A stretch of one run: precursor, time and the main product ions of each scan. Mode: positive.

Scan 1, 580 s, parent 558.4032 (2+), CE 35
{"data": [[87.0438,109],[89.0594,1000],[101.0594,95],[101.0958,158],[103.0750,136],[131.1063,113],[133.0855,306],[145.1220,380],[147.1012,144],[159.1376,87],[177.1118,96],[189.1481,152],[191.1275,132],[203.1637,112]]}

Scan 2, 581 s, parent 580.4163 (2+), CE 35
{"data": [[87.0437,142],[89.0593,1000],[101.0593,144],[101.0957,138],[103.0749,221],[131.1062,155],[133.0854,574],[145.1219,458],[147.1011,248],[159.1375,355],[177.1117,193],[189.1481,165],[191.1272,229],[203.1636,252]]}

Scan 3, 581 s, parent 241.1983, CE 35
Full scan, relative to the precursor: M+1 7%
{"data": [[55.0540,23],[59.0309,37],[75.0258,1000],[77.0414,22],[93.0363,683],[115.0570,70],[116.0523,83],[241.1977,44]]}

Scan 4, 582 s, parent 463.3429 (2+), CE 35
{"data": [[87.0438,141],[87.0802,101],[89.0594,1000],[101.0594,132],[101.0958,154],[103.0751,376],[131.1064,98],[133.0856,393],[145.1221,157],[147.1013,198],[159.1378,407],[177.1120,107],[191.1277,147],[203.1640,124]]}

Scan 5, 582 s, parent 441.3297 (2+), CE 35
{"data": [[86.0962,95],[87.0802,97],[89.0595,1000],[101.0595,128],[101.0959,223],[103.0751,343],[131.1064,112],[133.0858,268],[145.1222,290],[147.1015,235],[159.1378,348],[191.1277,147],[203.1641,188],[478.3303,181]]}

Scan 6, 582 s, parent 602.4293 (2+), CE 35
{"data": [[87.0437,175],[89.0593,1000],[103.0749,309],[131.1062,146],[133.0854,814],[145.1218,235],[147.1010,236],[159.1375,485],[177.1116,206],[178.2871,396],[191.1273,256],[203.1636,172],[235.1534,134],[602.4323,292]]}

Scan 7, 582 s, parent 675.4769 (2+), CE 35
{"data": [[101.0595,60],[101.0957,105],[103.0751,101],[131.1064,77],[133.0856,326],[145.1221,260],[147.1012,134],[159.1376,184],[177.1121,114],[178.2905,156],[184.0732,1000],[189.1485,117],[191.1277,93],[203.1639,120]]}

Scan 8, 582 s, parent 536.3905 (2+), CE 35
{"data": [[87.0437,107],[89.0594,1000],[101.0594,99],[101.0957,208],[103.0750,148],[131.1062,117],[133.0855,262],[145.1219,435],[147.1012,162],[159.1375,103],[177.1117,90],[189.1481,171],[191.1273,118],[203.1637,136]]}

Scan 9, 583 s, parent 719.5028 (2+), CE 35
{"data": [[101.0957,196],[103.0749,353],[133.0854,1000],[145.1218,345],[147.1011,237],[149.6025,141],[149.6127,224],[149.6229,163],[159.1374,513],[173.1531,165],[177.1117,311],[184.0728,325],[191.1272,231],[203.1636,204]]}

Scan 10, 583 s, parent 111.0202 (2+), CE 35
{"data": [[42.0337,285],[58.9324,35],[75.9351,121],[79.4974,22],[85.9432,21],[88.5028,1000],[93.9456,21],[97.5081,247],[100.0108,437],[116.9615,650],[134.9720,156],[157.9880,61],[178.2883,25]]}

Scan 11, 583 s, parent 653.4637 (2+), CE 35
{"data": [[89.0593,1000],[101.0956,189],[103.0749,146],[131.1062,124],[133.0854,516],[145.1218,631],[147.1011,202],[149.6131,149],[159.1374,122],[177.1116,180],[189.1480,266],[191.1272,196],[203.1634,157],[653.4622,379]]}

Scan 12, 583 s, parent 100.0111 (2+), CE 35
{"data": [[41.0385,153],[42.0337,268],[43.0177,725],[44.0129,385],[44.0493,236],[55.0178,215],[55.0540,971],[56.0492,307],[58.0285,238],[58.0649,265],[72.0442,203],[72.0804,340],[77.0414,291],[178.2890,1000]]}

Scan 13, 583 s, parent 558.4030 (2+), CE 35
{"data": [[87.0437,155],[89.0594,1000],[101.0593,115],[101.0957,145],[103.0750,260],[131.1062,130],[133.0854,469],[145.1219,239],[147.1012,173],[159.1375,342],[177.1117,132],[178.2892,166],[191.1274,142],[203.1637,150]]}

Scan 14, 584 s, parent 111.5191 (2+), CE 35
{"data": [[42.0337,273],[58.9324,31],[75.9351,134],[88.5029,1000],[89.0045,38],[93.9456,28],[97.5081,214],[100.0108,406],[100.5125,25],[111.5188,75],[116.9615,645],[134.9720,161],[157.9880,56],[178.2897,30]]}

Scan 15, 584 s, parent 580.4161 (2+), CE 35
{"data": [[89.0593,1000],[101.0593,158],[103.0749,373],[131.1062,153],[133.0854,719],[145.1218,246],[147.1011,354],[159.1374,647],[177.1116,253],[178.2837,320],[178.2937,266],[191.1271,164],[203.1634,170],[580.4140,264]]}

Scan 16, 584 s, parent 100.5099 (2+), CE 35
{"data": [[42.0336,76],[43.0177,586],[44.0129,38],[55.0540,111],[56.0493,25],[58.0285,33],[59.0602,238],[60.0442,1000],[72.0805,35],[149.5946,34],[149.6043,66],[149.6146,92],[149.6248,62],[149.6342,37]]}

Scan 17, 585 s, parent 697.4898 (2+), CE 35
{"data": [[101.0594,181],[101.0957,168],[103.0749,350],[131.1062,178],[133.0854,1000],[145.1218,293],[147.1011,221],[159.1374,639],[177.1117,311],[178.2834,185],[178.2933,184],[191.1272,206],[203.1636,183],[697.4889,803]]}

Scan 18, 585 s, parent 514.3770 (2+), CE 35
{"data": [[83.0852,77],[87.0437,113],[89.0594,1000],[101.0593,113],[101.0957,175],[103.0750,188],[131.1062,119],[133.0855,257],[145.1219,425],[147.1012,174],[159.1375,142],[189.1482,133],[191.1274,131],[203.1637,157]]}

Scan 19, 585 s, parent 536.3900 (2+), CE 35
{"data": [[87.0438,131],[89.0594,1000],[101.0593,122],[101.0957,192],[103.0750,261],[131.1063,117],[133.0855,409],[145.1220,289],[147.1012,177],[159.1375,376],[177.1118,133],[178.2882,149],[191.1273,162],[203.1638,204]]}

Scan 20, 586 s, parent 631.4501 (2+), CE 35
{"data": [[87.0437,138],[89.0593,1000],[101.0956,172],[103.0749,224],[131.1061,147],[133.0854,484],[145.1218,424],[147.1012,181],[159.1374,246],[177.1117,164],[178.2863,312],[189.1480,260],[191.1273,196],[203.1636,180]]}

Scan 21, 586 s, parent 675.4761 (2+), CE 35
{"data": [[101.0594,75],[101.0958,66],[103.0750,154],[131.1063,73],[133.0856,372],[145.1222,118],[147.1015,111],[159.1377,213],[177.1120,107],[178.2920,152],[184.0732,1000],[191.1276,102],[203.1639,113],[675.4800,86]]}

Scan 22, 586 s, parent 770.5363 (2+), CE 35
{"data": [[101.0593,80],[101.0957,90],[103.0749,104],[131.1062,91],[133.0854,437],[145.1218,263],[147.1012,111],[159.1375,153],[177.1117,151],[184.0729,1000],[189.1480,114],[191.1273,120],[203.1636,131],[770.5387,744]]}

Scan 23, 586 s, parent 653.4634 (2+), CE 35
{"data": [[89.0593,1000],[101.0592,129],[101.0957,142],[103.0749,264],[133.0854,704],[145.1217,373],[147.1011,187],[159.1375,352],[177.1116,244],[178.2840,250],[178.2940,156],[191.1271,264],[203.1634,206],[653.4617,342]]}

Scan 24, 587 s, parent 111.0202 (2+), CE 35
{"data": [[42.0337,279],[58.9324,40],[75.9351,139],[79.4975,33],[85.9432,27],[88.5029,1000],[93.9456,29],[97.5081,232],[100.0108,412],[116.9616,737],[134.9721,168],[157.9880,62]]}

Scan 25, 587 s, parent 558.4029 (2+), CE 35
{"data": [[87.0438,183],[89.0594,1000],[101.0594,144],[101.0957,106],[103.0750,362],[115.1113,116],[133.0855,556],[145.1219,143],[147.1011,211],[149.6139,116],[159.1375,419],[177.1117,157],[191.1274,147],[558.3988,138]]}

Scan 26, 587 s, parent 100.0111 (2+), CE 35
{"data": [[42.0337,239],[43.0177,1000],[44.0129,284],[44.0493,232],[55.0177,177],[55.0539,932],[56.0492,187],[58.0286,223],[58.0649,284],[72.0441,223],[72.0805,381],[77.0413,284],[178.2828,508],[178.2928,762]]}

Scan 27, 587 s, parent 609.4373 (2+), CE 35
{"data": [[87.0437,117],[89.0594,1000],[101.0957,209],[103.0750,217],[131.1062,187],[133.0854,430],[145.1219,569],[147.1011,241],[159.1375,171],[177.1117,170],[189.1481,232],[191.1272,199],[203.1636,206],[609.4362,223]]}

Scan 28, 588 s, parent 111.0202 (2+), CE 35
{"data": [[42.0337,288],[58.9324,32],[75.9351,130],[79.4975,23],[85.9432,22],[88.5029,1000],[89.0045,32],[93.9456,25],[97.5081,205],[100.0108,405],[116.9616,684],[134.9721,168],[157.9880,60]]}

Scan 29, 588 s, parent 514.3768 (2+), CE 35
{"data": [[87.0438,135],[87.0802,100],[89.0595,1000],[101.0595,128],[101.0959,181],[103.0751,377],[131.1064,132],[133.0858,410],[145.1222,217],[147.1014,191],[159.1378,424],[177.1122,100],[191.1279,172],[203.1641,172]]}

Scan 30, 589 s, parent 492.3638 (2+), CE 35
{"data": [[87.0438,103],[89.0594,1000],[101.0593,140],[101.0957,198],[103.0750,262],[131.1063,138],[133.0855,251],[145.1219,387],[147.1012,206],[159.1375,238],[189.1481,130],[191.1273,138],[203.1637,221],[205.1430,100]]}

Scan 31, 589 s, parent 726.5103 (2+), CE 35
{"data": [[101.0956,201],[103.0748,187],[131.1060,182],[133.0853,728],[145.1217,608],[147.1010,246],[149.6084,198],[149.6189,183],[159.1373,268],[177.1116,279],[189.1477,242],[191.1271,226],[203.1634,251],[726.5076,1000]]}

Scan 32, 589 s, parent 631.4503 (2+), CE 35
{"data": [[87.0437,187],[89.0593,1000],[101.0593,150],[103.0749,285],[131.1062,175],[133.0854,658],[145.1217,309],[147.1012,313],[159.1375,495],[177.1117,223],[191.1272,256],[203.1635,252],[205.1428,136],[631.4506,229]]}

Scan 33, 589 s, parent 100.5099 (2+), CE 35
{"data": [[42.0337,99],[43.0177,574],[44.0129,26],[44.0494,22],[55.0540,107],[56.0492,23],[58.0285,26],[59.0601,261],[60.0441,1000],[72.0805,34],[178.2791,25],[178.2873,94],[178.2959,36]]}

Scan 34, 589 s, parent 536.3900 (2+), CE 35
{"data": [[87.0438,178],[89.0594,1000],[101.0594,187],[101.0958,143],[103.0750,382],[115.1115,121],[133.0857,510],[145.1221,128],[147.1014,245],[159.1377,460],[177.1120,151],[178.2894,159],[184.0732,123],[191.1276,119]]}

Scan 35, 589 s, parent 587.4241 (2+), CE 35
{"data": [[87.0437,151],[89.0593,1000],[101.0593,131],[101.0956,210],[103.0749,228],[131.1062,209],[133.0854,458],[145.1218,649],[147.1011,239],[159.1375,216],[178.2887,242],[189.1481,301],[191.1273,215],[203.1636,250]]}

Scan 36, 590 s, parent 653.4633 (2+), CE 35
{"data": [[89.0593,1000],[101.0592,162],[101.0958,126],[103.0749,312],[131.1064,130],[133.0854,775],[145.1218,219],[147.1008,243],[159.1374,464],[177.1116,194],[178.2878,768],[184.0732,197],[191.1273,253],[653.4621,453]]}

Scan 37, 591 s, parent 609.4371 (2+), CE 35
{"data": [[87.0437,209],[89.0593,1000],[101.0592,181],[103.0749,293],[133.0854,601],[145.1218,340],[147.1011,286],[159.1374,592],[177.1118,239],[178.2840,361],[178.2941,234],[191.1272,295],[203.1634,264],[609.4359,403]]}

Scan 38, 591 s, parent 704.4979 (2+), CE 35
{"data": [[103.0751,41],[124.9995,36],[131.1064,38],[133.0856,141],[145.1221,93],[147.1013,53],[159.1377,54],[177.1120,38],[184.0732,1000],[185.0767,145],[189.1483,39],[191.1277,42],[203.1640,45],[704.5027,113]]}

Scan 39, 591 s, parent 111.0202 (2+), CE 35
{"data": [[42.0337,412],[58.9324,47],[75.9351,163],[79.4975,40],[85.9433,33],[88.5029,1000],[93.9456,52],[97.5082,428],[100.0109,942],[115.9639,41],[116.9617,954],[134.9723,522],[157.9883,254],[178.2881,39]]}

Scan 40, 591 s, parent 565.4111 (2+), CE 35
{"data": [[87.0437,120],[89.0593,1000],[101.0593,95],[101.0957,184],[103.0749,182],[131.1062,126],[133.0854,271],[145.1218,409],[147.1011,157],[149.6165,74],[159.1374,114],[189.1481,150],[191.1273,143],[203.1636,136]]}

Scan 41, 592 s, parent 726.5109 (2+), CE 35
{"data": [[101.0592,172],[101.0956,161],[103.0748,411],[131.1060,198],[133.0853,875],[145.1217,330],[147.1009,278],[159.1372,582],[177.1114,255],[178.2887,228],[184.0726,164],[191.1270,226],[203.1632,261],[726.5070,1000]]}

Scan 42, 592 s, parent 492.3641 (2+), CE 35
{"data": [[87.0438,140],[87.0802,115],[89.0595,1000],[101.0595,193],[101.0959,150],[103.0751,471],[131.1064,136],[133.0857,449],[145.1223,179],[147.1015,284],[159.1378,545],[184.0733,123],[191.1278,152],[203.1641,115]]}

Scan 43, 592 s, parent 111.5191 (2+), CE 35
{"data": [[42.0337,298],[58.9324,35],[75.9351,143],[79.4975,23],[88.5029,1000],[89.0045,43],[93.9456,31],[97.5081,210],[100.0108,442],[100.5125,22],[111.5188,88],[116.9616,730],[134.9720,163],[157.9880,65]]}

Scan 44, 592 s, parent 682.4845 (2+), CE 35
{"data": [[101.0593,224],[101.0956,286],[103.0749,293],[131.1061,306],[133.0853,1000],[145.1218,918],[147.1010,406],[149.6166,226],[159.1374,371],[177.1117,311],[189.1479,385],[191.1272,381],[203.1634,390],[682.4823,880]]}

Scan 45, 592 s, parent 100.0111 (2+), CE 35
{"data": [[42.0337,377],[43.0176,929],[44.0130,176],[44.0493,188],[55.0177,167],[55.0540,1000],[56.0492,204],[58.0285,231],[58.0650,176],[72.0442,186],[72.0805,382],[77.0414,247],[178.2858,579],[178.2953,177]]}

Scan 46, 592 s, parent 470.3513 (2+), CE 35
{"data": [[87.0801,121],[89.0593,1000],[101.0594,129],[101.0957,174],[103.0749,347],[131.1062,146],[133.0854,277],[145.1219,306],[147.1012,238],[159.1375,456],[178.2929,131],[191.1273,150],[203.1636,193],[205.1427,106]]}

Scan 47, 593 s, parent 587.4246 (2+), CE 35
{"data": [[89.0593,1000],[101.0593,148],[103.0749,330],[131.1061,196],[133.0854,673],[145.1217,354],[147.1011,288],[159.1374,636],[177.1117,206],[178.2867,479],[191.1273,286],[203.1636,242],[205.1426,159],[587.4221,157]]}

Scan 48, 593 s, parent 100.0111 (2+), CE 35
{"data": [[42.0336,114],[43.0177,585],[44.0130,29],[44.0493,25],[55.0176,24],[55.0540,90],[58.0285,40],[59.0308,33],[59.0601,273],[60.0441,1000],[77.0415,23],[83.0852,22],[178.2857,117],[178.2951,21]]}

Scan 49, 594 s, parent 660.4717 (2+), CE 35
{"data": [[89.0593,1000],[101.0593,156],[101.0956,158],[103.0749,191],[131.1062,156],[133.0854,454],[145.1218,573],[147.1009,202],[159.1375,169],[178.2889,309],[189.1480,209],[191.1271,184],[203.1637,181],[660.4694,391]]}

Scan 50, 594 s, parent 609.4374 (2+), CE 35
{"data": [[87.0437,142],[89.0593,1000],[101.0593,198],[101.0957,132],[103.0749,386],[133.0854,737],[145.1219,148],[147.1010,269],[159.1374,630],[177.1115,283],[178.2853,477],[184.0727,127],[191.1274,267],[609.4354,336]]}

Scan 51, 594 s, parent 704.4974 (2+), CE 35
{"data": [[101.0593,24],[101.0957,21],[103.0750,39],[124.9995,32],[133.0856,94],[145.1220,26],[147.1013,40],[159.1376,67],[177.1121,29],[178.2850,57],[184.0732,1000],[185.0766,139],[203.1640,23],[704.5035,93]]}

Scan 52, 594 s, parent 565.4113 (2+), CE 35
{"data": [[87.0437,164],[89.0594,1000],[101.0593,150],[101.0957,188],[103.0750,351],[131.1062,195],[133.0855,435],[145.1219,282],[147.1012,252],[159.1375,445],[177.1118,124],[178.2885,257],[191.1274,172],[203.1637,230]]}

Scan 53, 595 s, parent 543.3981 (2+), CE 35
{"data": [[87.0437,92],[89.0593,1000],[101.0593,112],[101.0957,198],[103.0750,241],[131.1062,125],[133.0854,257],[145.1219,434],[147.1011,173],[159.1375,204],[184.0728,163],[189.1480,149],[191.1274,119],[203.1636,228]]}

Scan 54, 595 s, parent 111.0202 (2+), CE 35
{"data": [[42.0337,421],[58.9325,41],[75.9352,180],[79.4975,29],[88.5029,960],[91.0055,32],[93.9457,46],[97.5082,415],[100.0109,919],[115.9638,26],[116.9617,1000],[134.9722,527],[157.9883,253],[178.2904,53]]}

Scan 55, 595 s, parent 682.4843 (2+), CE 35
{"data": [[101.0592,196],[101.0956,192],[103.0749,439],[131.1060,173],[133.0853,896],[145.1217,449],[147.1010,321],[159.1374,855],[177.1116,379],[178.2869,548],[191.1272,330],[203.1634,321],[263.6999,162],[682.4820,1000]]}

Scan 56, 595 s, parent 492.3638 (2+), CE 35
{"data": [[87.0437,165],[89.0593,1000],[101.0593,223],[103.0749,442],[115.1113,200],[133.0854,488],[147.1012,245],[149.6118,187],[149.6223,138],[159.1375,427],[173.1531,174],[177.1115,146],[184.0728,149],[191.1272,166]]}

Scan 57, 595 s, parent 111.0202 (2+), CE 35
{"data": [[42.0337,403],[58.9324,51],[75.9352,183],[79.4975,35],[88.5030,992],[89.0046,56],[91.0055,39],[93.9457,53],[97.5082,377],[100.0109,897],[100.5126,62],[116.9617,1000],[134.9723,526],[157.9883,261]]}

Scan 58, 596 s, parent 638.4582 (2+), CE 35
{"data": [[89.0593,1000],[101.0957,173],[103.0749,165],[131.1061,187],[133.0854,391],[145.1218,520],[147.1010,246],[159.1374,182],[177.1117,163],[178.2919,197],[189.1479,254],[191.1271,255],[203.1637,229],[638.4549,276]]}

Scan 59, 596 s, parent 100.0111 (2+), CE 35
{"data": [[42.0337,171],[43.0177,816],[44.0130,129],[44.0493,174],[55.0540,839],[56.0493,135],[58.0285,160],[58.0649,165],[68.9943,133],[72.0441,139],[72.0804,368],[77.0414,152],[83.0854,156],[178.2870,1000]]}

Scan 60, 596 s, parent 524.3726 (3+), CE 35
{"data": [[104.1066,50],[133.0854,25],[184.0728,1000],[506.3591,37],[524.3698,415]]}

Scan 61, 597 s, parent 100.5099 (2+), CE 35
{"data": [[42.0337,100],[43.0177,514],[44.0129,21],[44.0493,31],[55.0540,100],[58.0285,28],[58.0649,22],[59.0601,319],[60.0441,1000],[72.0805,40],[178.2878,137]]}

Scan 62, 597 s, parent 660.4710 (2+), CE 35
{"data": [[89.0594,1000],[101.0594,210],[101.0958,172],[103.0749,374],[131.1062,168],[133.0854,736],[145.1219,301],[147.1012,314],[159.1375,503],[177.1116,212],[178.2852,269],[191.1274,240],[203.1636,221],[660.4705,490]]}

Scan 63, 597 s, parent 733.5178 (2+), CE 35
{"data": [[101.0959,228],[103.0751,227],[131.1064,229],[133.0857,665],[145.1221,594],[147.1013,258],[159.1378,254],[177.1122,202],[178.2887,417],[184.0733,1000],[185.0768,171],[189.1484,239],[191.1279,191],[203.1640,219]]}

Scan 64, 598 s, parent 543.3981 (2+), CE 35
{"data": [[87.0438,142],[89.0595,1000],[101.0594,165],[101.0958,179],[103.0751,391],[133.0857,417],[145.1221,249],[147.1013,263],[159.1378,536],[178.2886,151],[184.0733,245],[191.1277,167],[203.1641,179],[205.1433,131]]}

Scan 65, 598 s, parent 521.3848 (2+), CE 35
{"data": [[89.0595,1000],[101.0595,158],[101.0959,256],[103.0751,320],[131.1065,155],[133.0858,267],[145.1222,429],[147.1014,188],[159.1378,294],[184.0733,203],[189.1485,130],[191.1279,127],[203.1641,271],[205.1434,123]]}

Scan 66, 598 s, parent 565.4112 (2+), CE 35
{"data": [[89.0594,1000],[101.0594,208],[101.0957,135],[103.0750,414],[115.1114,148],[133.0855,533],[145.1218,132],[147.1011,261],[159.1375,534],[173.1532,133],[177.1118,143],[178.2866,320],[191.1274,166],[205.1428,151]]}

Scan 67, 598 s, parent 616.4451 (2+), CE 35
{"data": [[89.0593,1000],[101.0956,179],[103.0749,236],[131.1062,179],[133.0854,413],[145.1218,515],[147.1011,217],[159.1374,263],[178.2879,167],[189.1480,218],[191.1273,185],[203.1635,233],[313.2731,154],[616.4427,211]]}

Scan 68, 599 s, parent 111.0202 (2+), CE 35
{"data": [[42.0337,413],[58.9324,42],[75.9351,161],[79.4975,39],[85.9433,25],[88.5030,1000],[91.0055,37],[93.9457,50],[97.5082,387],[100.0109,876],[116.9617,973],[134.9723,497],[157.9883,261],[178.2897,45]]}

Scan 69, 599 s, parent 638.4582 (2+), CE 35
{"data": [[89.0593,1000],[101.0592,184],[101.0956,167],[103.0749,335],[131.1061,158],[133.0854,552],[145.1217,335],[147.1010,331],[159.1374,580],[177.1119,152],[178.2916,425],[191.1274,238],[203.1636,204],[638.4543,379]]}

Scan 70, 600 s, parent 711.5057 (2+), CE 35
{"data": [[101.0593,227],[101.0957,302],[103.0749,384],[131.1062,270],[133.0854,969],[145.1218,945],[147.1011,423],[159.1375,383],[177.1117,241],[189.1480,423],[191.1273,365],[203.1637,376],[256.6927,175],[711.5038,1000]]}

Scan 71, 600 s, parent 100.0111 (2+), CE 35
{"data": [[41.0385,128],[42.0337,134],[43.0177,875],[44.0129,156],[44.0493,218],[55.0540,1000],[58.0286,161],[58.0649,243],[72.0441,237],[72.0805,527],[77.0414,308],[82.0650,149],[83.0853,128],[178.2896,223]]}

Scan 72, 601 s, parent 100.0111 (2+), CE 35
{"data": [[42.0336,106],[43.0177,568],[44.0130,32],[44.0493,21],[55.0540,128],[56.0494,21],[58.0285,24],[59.0601,314],[60.0442,1000],[72.0442,22],[72.0804,39],[83.0853,22],[178.2834,65],[178.2932,66]]}

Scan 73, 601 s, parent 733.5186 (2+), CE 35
{"data": [[101.0594,173],[103.0751,284],[131.1064,166],[133.0857,650],[145.1222,277],[147.1013,300],[159.1377,431],[177.1120,207],[178.2900,272],[184.0733,1000],[185.0767,145],[191.1276,222],[203.1640,163],[733.5201,401]]}

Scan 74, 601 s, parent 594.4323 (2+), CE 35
{"data": [[89.0595,1000],[101.0595,195],[101.0959,256],[103.0752,275],[131.1065,239],[133.0858,397],[145.1222,683],[147.1013,314],[159.1378,294],[178.2889,338],[189.1485,288],[191.1277,307],[203.1641,367],[205.1435,181]]}

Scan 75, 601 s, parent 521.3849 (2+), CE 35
{"data": [[87.0439,127],[89.0595,1000],[101.0594,179],[101.0959,166],[103.0751,510],[133.0857,401],[145.1222,226],[147.1014,263],[159.1378,614],[178.2880,251],[184.0734,453],[191.1278,180],[203.1642,147],[205.1434,139]]}

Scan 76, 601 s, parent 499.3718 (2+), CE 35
{"data": [[87.0438,128],[87.0802,132],[89.0595,1000],[101.0594,176],[101.0959,262],[103.0751,411],[131.1064,159],[133.0858,244],[145.1222,373],[147.1015,237],[159.1378,411],[191.1278,132],[203.1641,248],[205.1434,150]]}

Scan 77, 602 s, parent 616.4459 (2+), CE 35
{"data": [[89.0593,1000],[101.0592,193],[101.0956,187],[103.0749,418],[131.1062,198],[133.0854,664],[145.1217,287],[147.1011,289],[159.1374,589],[178.2823,229],[178.2925,400],[191.1272,265],[203.1636,273],[616.4468,290]]}

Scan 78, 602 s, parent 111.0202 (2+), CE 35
{"data": [[42.0336,313],[58.9324,37],[75.9350,156],[79.4974,27],[85.9432,28],[88.5028,1000],[93.9455,33],[97.5080,236],[100.0107,466],[116.9615,754],[134.9719,184],[157.9879,72]]}

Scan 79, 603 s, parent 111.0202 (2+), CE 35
{"data": [[42.0337,304],[58.9324,32],[75.9352,149],[85.9434,28],[88.5030,1000],[89.0046,46],[93.9457,31],[97.5082,228],[100.0109,481],[100.5126,30],[116.9617,762],[134.9723,187],[157.9884,84],[178.2849,26]]}

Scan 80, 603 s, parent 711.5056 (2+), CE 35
{"data": [[101.0593,260],[101.0956,187],[103.0749,548],[131.1062,260],[133.0854,1000],[145.1218,392],[147.1011,461],[159.1375,874],[177.1117,298],[178.2909,188],[191.1272,348],[203.1636,312],[205.1429,156],[711.5040,916]]}

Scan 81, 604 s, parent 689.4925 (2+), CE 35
{"data": [[101.0594,198],[103.0751,298],[131.1064,177],[133.0857,566],[145.1222,339],[147.1014,301],[149.6120,197],[149.6224,152],[159.1378,478],[177.1122,178],[184.0733,1000],[191.1278,233],[203.1640,265],[689.4942,494]]}

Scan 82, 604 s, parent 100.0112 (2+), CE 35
{"data": [[42.0337,320],[43.0177,493],[44.0129,260],[44.0493,164],[55.0176,142],[55.0540,1000],[56.0493,138],[58.0285,200],[58.0649,174],[72.0441,167],[72.0805,311],[77.0415,170],[83.0123,148],[178.2895,369]]}

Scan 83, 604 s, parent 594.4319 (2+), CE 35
{"data": [[89.0593,1000],[101.0593,156],[101.0956,168],[103.0749,423],[131.1061,174],[133.0854,527],[145.1217,313],[147.1010,384],[159.1374,814],[178.2871,193],[191.1272,278],[203.1634,278],[205.1429,156],[594.4297,220]]}

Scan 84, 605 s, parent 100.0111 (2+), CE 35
{"data": [[42.0337,154],[43.0177,504],[44.0130,29],[44.0493,25],[55.0540,114],[56.0493,25],[58.0286,22],[59.0602,371],[60.0442,1000],[72.0805,47],[178.2915,49]]}

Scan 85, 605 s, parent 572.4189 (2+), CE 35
{"data": [[87.0438,133],[87.0802,123],[89.0594,1000],[101.0594,165],[101.0957,180],[103.0750,366],[131.1063,143],[133.0855,294],[145.1220,340],[147.1011,227],[159.1376,406],[189.1481,96],[191.1273,180],[203.1637,205]]}

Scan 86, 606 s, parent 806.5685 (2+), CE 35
{"data": [[124.9996,33],[184.0732,1000],[806.5674,490]]}

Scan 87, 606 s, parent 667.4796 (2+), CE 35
{"data": [[89.0594,1000],[101.0593,213],[101.0957,193],[103.0749,352],[131.1062,227],[133.0854,507],[145.1219,431],[147.1011,361],[159.1375,417],[177.1117,177],[184.0729,210],[191.1273,228],[203.1637,359],[667.4780,422]]}

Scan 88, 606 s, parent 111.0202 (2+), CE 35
{"data": [[42.0337,338],[58.9324,41],[75.9351,147],[79.4975,20],[85.9432,27],[88.5029,1000],[93.9456,30],[97.5081,256],[100.0108,503],[116.9616,784],[134.9721,189],[157.9880,84],[178.2862,35]]}

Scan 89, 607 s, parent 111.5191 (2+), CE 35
{"data": [[42.0337,312],[58.9324,36],[75.9351,147],[79.4975,29],[88.5029,1000],[89.0045,39],[93.9456,30],[97.5081,211],[100.0108,470],[100.5125,27],[111.5188,98],[116.9616,783],[134.9721,182],[157.9880,78]]}

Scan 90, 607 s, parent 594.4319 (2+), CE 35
{"data": [[89.0593,1000],[101.0593,300],[103.0749,489],[117.0905,192],[133.0854,704],[147.1011,469],[159.1375,741],[173.1531,241],[177.1116,246],[178.2879,611],[184.0725,198],[191.1273,256],[203.1637,197],[594.4306,393]]}

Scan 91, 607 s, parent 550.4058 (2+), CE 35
{"data": [[87.0439,136],[87.0803,135],[89.0595,1000],[101.0595,179],[101.0959,258],[103.0752,370],[131.1065,194],[133.0858,259],[145.1222,434],[147.1015,235],[159.1379,424],[191.1279,157],[203.1642,284],[205.1435,144]]}

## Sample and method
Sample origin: Homo sapiens
Mass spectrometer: Thermo Orbitrap Fusion Lumos Tribrid
Run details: time: day 28 after CAR T infusion; material: bone marrow serum; clinical group: leukemia, short-term responder to CD19 CAR T therapy; method: reversed-phase positive; treatment: CD19 CAR T cell therapy; sample source: Bone marrow serum
Study: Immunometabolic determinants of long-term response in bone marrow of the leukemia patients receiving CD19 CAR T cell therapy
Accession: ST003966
